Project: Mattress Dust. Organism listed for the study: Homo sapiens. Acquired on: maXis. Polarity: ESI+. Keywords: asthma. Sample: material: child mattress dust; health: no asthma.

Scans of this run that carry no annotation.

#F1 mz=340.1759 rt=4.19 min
1. 183.0739,725
2. 233.0694,761
3. 337.6706,999
4. 340.1740,865

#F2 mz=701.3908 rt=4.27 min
1. 701.3906,999

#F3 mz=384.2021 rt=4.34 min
1. 382.2104,154
2. 384.1987,999

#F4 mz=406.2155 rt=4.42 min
1. 133.0870,162
2. 177.1116,198
3. 404.2028,114
4. 406.2143,999

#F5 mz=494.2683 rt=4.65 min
1. 133.0856,95
2. 144.0754,73
3. 166.0877,55
4. 177.1121,55
5. 218.0960,36
6. 491.2644,107
7. 491.7577,83
8. 494.2684,999

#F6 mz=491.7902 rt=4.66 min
1. 133.0884,649
2. 177.1110,999
3. 221.1382,866
4. 233.0702,588

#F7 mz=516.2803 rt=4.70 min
1. 133.0865,54
2. 144.0773,48
3. 177.1103,67
4. 513.7698,40
5. 514.2766,38
6. 516.2801,999

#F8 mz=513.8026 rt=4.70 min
1. 133.0859,999
2. 144.0747,544
3. 177.1108,704
4. 188.1012,650
5. 221.1353,434

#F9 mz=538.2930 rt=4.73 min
1. 133.0876,37
2. 144.0775,33
3. 177.1143,38
4. 188.1017,39
5. 535.2820,37
6. 535.7875,58
7. 536.2982,39
8. 538.2942,999

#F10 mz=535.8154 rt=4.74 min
1. 133.0860,942
2. 144.0756,999
3. 166.0867,465
4. 177.1120,601
5. 221.1391,584
6. 240.1096,563
7. 513.7776,405

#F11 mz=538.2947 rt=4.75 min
1. 133.0869,36
2. 144.0770,31
3. 166.0889,26
4. 177.1123,32
5. 199.0929,24
6. 535.2783,53
7. 535.7945,35
8. 536.3006,25
9. 536.7875,32
10. 538.2938,999

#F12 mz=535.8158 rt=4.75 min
1. 133.0875,999
2. 166.0886,586
3. 177.1090,745
4. 221.1371,459

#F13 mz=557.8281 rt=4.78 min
1. 133.0870,999
2. 134.0873,292
3. 144.0764,725
4. 166.0889,550
5. 177.1123,660

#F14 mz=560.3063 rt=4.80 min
1. 133.0865,54
2. 144.0760,38
3. 188.0980,45
4. 560.3079,999

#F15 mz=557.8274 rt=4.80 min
1. 133.0844,999
2. 144.0768,564
3. 166.0875,628
4. 177.1119,674

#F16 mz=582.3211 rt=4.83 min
1. 133.0888,48
2. 144.0767,26
3. 166.0871,61
4. 177.1099,39
5. 579.3101,23
6. 579.8135,46
7. 580.3210,20
8. 582.3206,999

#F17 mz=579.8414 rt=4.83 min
1. 133.0878,671
2. 144.0747,999
3. 166.0883,396
4. 177.1110,658
5. 218.0972,281
6. 391.1970,322

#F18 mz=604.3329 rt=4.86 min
1. 133.0865,77
2. 144.0752,52
3. 166.0870,36
4. 177.1118,53
5. 188.1040,56
6. 221.1374,30
7. 601.3201,34
8. 601.8273,35
9. 602.3303,34
10. 604.3334,999

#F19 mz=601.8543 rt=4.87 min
1. 133.0863,775
2. 134.0896,426
3. 144.0768,713
4. 166.0900,477
5. 175.0965,419
6. 177.1118,904
7. 188.1036,999

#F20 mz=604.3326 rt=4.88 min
1. 133.0869,48
2. 144.0775,82
3. 177.1120,65
4. 602.3250,38
5. 604.3340,999

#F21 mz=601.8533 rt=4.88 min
1. 144.0777,602
2. 166.0903,829
3. 177.1122,999

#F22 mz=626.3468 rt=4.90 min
1. 133.0877,30
2. 144.0763,47
3. 166.0876,43
4. 177.1108,44
5. 188.1040,29
6. 623.3358,22
7. 623.8483,23
8. 624.3455,26
9. 626.3466,999

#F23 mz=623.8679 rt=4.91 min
1. 133.0863,999
2. 144.0764,485
3. 166.0888,470
4. 177.1115,810
5. 188.1029,616
6. 221.1368,669

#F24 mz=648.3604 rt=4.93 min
1. 133.0871,51
2. 144.0770,50
3. 166.0867,32
4. 177.1104,25
5. 199.0917,26
6. 645.3538,22
7. 648.3603,999

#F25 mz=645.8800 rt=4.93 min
1. 133.0876,999
2. 144.0773,886
3. 166.0857,828
4. 177.1121,772
5. 188.1032,517
6. 221.1427,369

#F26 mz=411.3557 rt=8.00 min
1. 124.0761,106
2. 125.0604,266
3. 126.0650,71
4. 142.0822,75
5. 152.0704,365
6. 153.0549,999
7. 154.0583,135
8. 169.0986,67
9. 170.0813,964
10. 171.0866,100
11. 187.1078,113
12. 282.2049,107
13. 299.2311,108
14. 322.3089,77
15. 371.1579,57
16. 411.3565,51

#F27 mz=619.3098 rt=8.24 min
1. 499.3582,77
2. 500.3687,40
3. 539.3512,21
4. 617.3687,21
5. 619.3077,999

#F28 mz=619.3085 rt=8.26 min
1. 499.3547,84
2. 500.3634,40
3. 539.3470,36
4. 617.3589,25
5. 619.3090,999

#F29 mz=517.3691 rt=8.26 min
1. 256.2278,54
2. 517.3687,999

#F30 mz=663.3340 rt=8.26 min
1. 543.3847,56
2. 544.3942,17
3. 661.4404,16
4. 663.3361,999

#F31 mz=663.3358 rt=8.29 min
1. 177.1093,27
2. 543.3881,96
3. 562.3909,37
4. 663.3350,999

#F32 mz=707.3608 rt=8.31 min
1. 587.4203,38
2. 606.4316,40
3. 608.4181,32
4. 707.3588,999

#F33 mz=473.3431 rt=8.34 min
1. 236.1477,172
2. 280.2625,50
3. 424.2678,72
4. 471.3201,80
5. 473.3423,999

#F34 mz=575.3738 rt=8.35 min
1. 573.3956,84
2. 575.3746,999

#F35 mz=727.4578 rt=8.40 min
1. 727.4582,999

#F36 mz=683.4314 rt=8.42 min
1. 605.4332,33
2. 683.4340,999

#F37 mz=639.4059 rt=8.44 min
1. 553.3014,28
2. 639.4079,999

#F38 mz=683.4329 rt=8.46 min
1. 183.1022,12
2. 683.4323,999

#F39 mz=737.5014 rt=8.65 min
1. 737.4993,999
2. 737.6078,33

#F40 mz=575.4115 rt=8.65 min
1. 575.4113,999

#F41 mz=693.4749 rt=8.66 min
1. 693.4757,999

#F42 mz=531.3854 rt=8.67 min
1. 531.3860,999

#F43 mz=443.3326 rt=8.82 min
1. 309.2772,164
2. 310.2788,46
3. 385.2885,28
4. 443.3327,999

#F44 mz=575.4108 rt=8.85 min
1. 283.2625,51
2. 575.4100,999

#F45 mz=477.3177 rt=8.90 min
1. 297.0124,51
2. 311.2965,64
3. 337.1611,63
4. 474.3502,100
5. 475.2972,78
6. 475.3404,67
7. 475.8065,48
8. 477.3167,999

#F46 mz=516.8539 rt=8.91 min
1. 133.0868,794
2. 144.0751,374
3. 166.0881,999
4. 177.1093,920
5. 289.1637,512
6. 333.1874,436
7. 377.2188,560

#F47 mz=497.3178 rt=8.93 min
1. 144.0792,70
2. 166.0870,46
3. 177.1119,137
4. 188.1004,40
5. 333.1873,50
6. 375.1950,40
7. 377.2175,72
8. 419.2176,43
9. 427.2049,39
10. 497.3184,999

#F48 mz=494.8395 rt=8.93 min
1. 133.0862,679
2. 166.0887,908
3. 177.1103,999
4. 221.1363,428
5. 289.1577,362
6. 333.1858,353
7. 377.2163,908
8. 427.2029,421
9. 482.2623,529

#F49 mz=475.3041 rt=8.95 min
1. 144.0735,63
2. 166.0928,120
3. 177.1099,51
4. 221.1426,50
5. 282.2790,49
6. 375.2037,59
7. 377.2047,65
8. 472.7883,48
9. 473.3448,200
10. 475.3031,999

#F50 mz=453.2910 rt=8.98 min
1. 133.0844,90
2. 377.2149,120
3. 453.2905,999

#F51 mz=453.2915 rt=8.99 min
1. 377.2073,83
2. 450.7914,134
3. 453.2906,999
